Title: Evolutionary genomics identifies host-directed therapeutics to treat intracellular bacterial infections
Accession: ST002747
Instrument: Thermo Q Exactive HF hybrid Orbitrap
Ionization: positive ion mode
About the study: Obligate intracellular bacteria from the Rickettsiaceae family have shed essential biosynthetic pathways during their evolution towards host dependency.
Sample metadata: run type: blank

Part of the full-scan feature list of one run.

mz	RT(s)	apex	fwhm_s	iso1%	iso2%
381.1519	28	2.7e5	6	-	-
428.2487	28	2.7e5	3	-	-
351.1413	28	2.7e5	5	-	-
267.1587	28	2.6e5	6	-	-
299.1481	28	2.6e5	3	-	-
297.1905	28	2.5e5	6	-	-
269.1375	28	2.4e5	3	-	-
387.1623	28	2.2e5	3	-	-
249.1695	28	2.1e5	3	-	-
331.1743	28	2.1e5	3	-	-
263.1488	28	2.0e5	3	-	-
298.2220	28	2.0e5	2	-	-
422.2018	28	1.9e5	3	-	-
280.1753	28	1.8e5	3	-	-
347.2041	28	1.8e5	3	-	-
302.1595	28	1.8e5	3	-	-
446.2932	28	1.7e5	3	-	-
315.1429	28	1.6e5	3	-	-
343.1364	28	1.6e5	3	-	-
288.1802	28	1.6e5	2	-	-
440.2856	28	1.4e5	4	-	-
416.2470	28	1.3e5	5	-	-
386.2381	28	1.3e5	3	-	-
294.1907	28	1.3e5	3	-	-
450.2337	29	4.2e5	6	-	-
366.2486	29	3.9e5	7	-	-
376.2131	29	3.8e5	3	-	-
380.2642	29	3.8e5	3	-	-
295.2112	29	3.7e5	4	-	-
520.2757	29	3.6e5	6	-	-
426.2333	29	3.4e5	4	-	-
372.2013	29	3.3e5	6	-	-
355.1733	29	3.2e5	7	-	-
382.2068	29	3.2e5	3	-	-
436.3266	29	3.2e5	2	-	-
470.2595	29	3.2e5	5	-	-
392.1913	29	3.0e5	5	-	-
404.1921	29	2.8e5	3	-	-
302.1959	29	2.8e5	3	-	-
425.1784	29	2.7e5	6	-	-
436.2185	29	2.7e5	3	-	-
400.2905	29	2.7e5	3	-	-
484.2750	29	2.7e5	3	-	-
506.2598	29	2.7e5	7	-	-
271.1525	29	2.6e5	3	-	-
386.2536	29	2.6e5	9	-	-
424.2903	29	2.5e5	6	-	-
356.2640	29	2.4e5	2	-	-
417.2098	29	2.3e5	4	-	-
367.1361	29	2.3e5	6	-	-
512.3064	29	2.2e5	3	-	-
295.1523	29	2.2e5	4	-	-
389.2348	29	2.1e5	8	-	-
528.3010	29	2.0e5	4	-	-
429.1727	29	2.0e5	5	-	-
432.2401	29	1.9e5	4	-	-
306.1541	29	1.9e5	3	-	-
492.3529	29	1.9e5	2	-	-
264.1569	29	1.8e5	2	-	-
466.2285	29	1.7e5	3	-	-
473.1989	29	1.7e5	5	-	-
370.2434	29	1.7e5	2	-	-
430.2077	29	1.5e5	3	-	-
225.1483	29	1.5e5	3	-	-
434.2021	29	1.5e5	2	-	-
241.1433	29	1.4e5	4	-	-
402.2120	29	4.2e5	5	-	-
394.2800	29	4.1e5	3	-	-
418.2073	29	3.9e5	4	-	-
311.1466	29	3.5e5	6	-	-
330.1907	29	3.4e5	4	-	-
362.2532	29	3.4e5	6	-	-
345.1894	29	3.3e5	7	-	-
477.2303	29	3.3e5	3	-	-
480.2439	29	2.7e5	4	-	-
283.1530	29	2.4e5	6	-	-
526.2858	29	2.2e5	5	-	-
404.2454	29	2.0e5	10	-	-
375.2198	29	1.9e5	5	-	-
478.3370	29	1.9e5	5	-	-
253.1431	29	1.7e5	3	-	-
384.2589	29	1.6e5	3	-	-
479.3034	29	1.6e5	2	-	-
380.1911	29	1.4e5	3	-	-
310.2220	29	1.4e5	3	-	-
317.1586	29	1.3e5	3	-	-
358.2580	29	1.3e5	3	-	-
442.2642	29	1.3e5	3	-	-
230.1750	29	3.7e5	3	-	-
371.1678	29	3.5e5	7	-	-
252.1570	29	2.9e5	3	-	-
440.2487	29	2.8e5	3	-	-
448.2176	29	2.5e5	5	-	-
304.1922	29	2.2e5	2	-	-
494.3319	29	2.1e5	7	-	-
344.1701	29	2.0e5	3	-	-
395.2466	29	1.8e5	2	-	-
468.2805	30	4.3e5	6	-	-
482.2596	30	2.7e5	5	-	-
358.1856	30	2.3e5	3	-	-
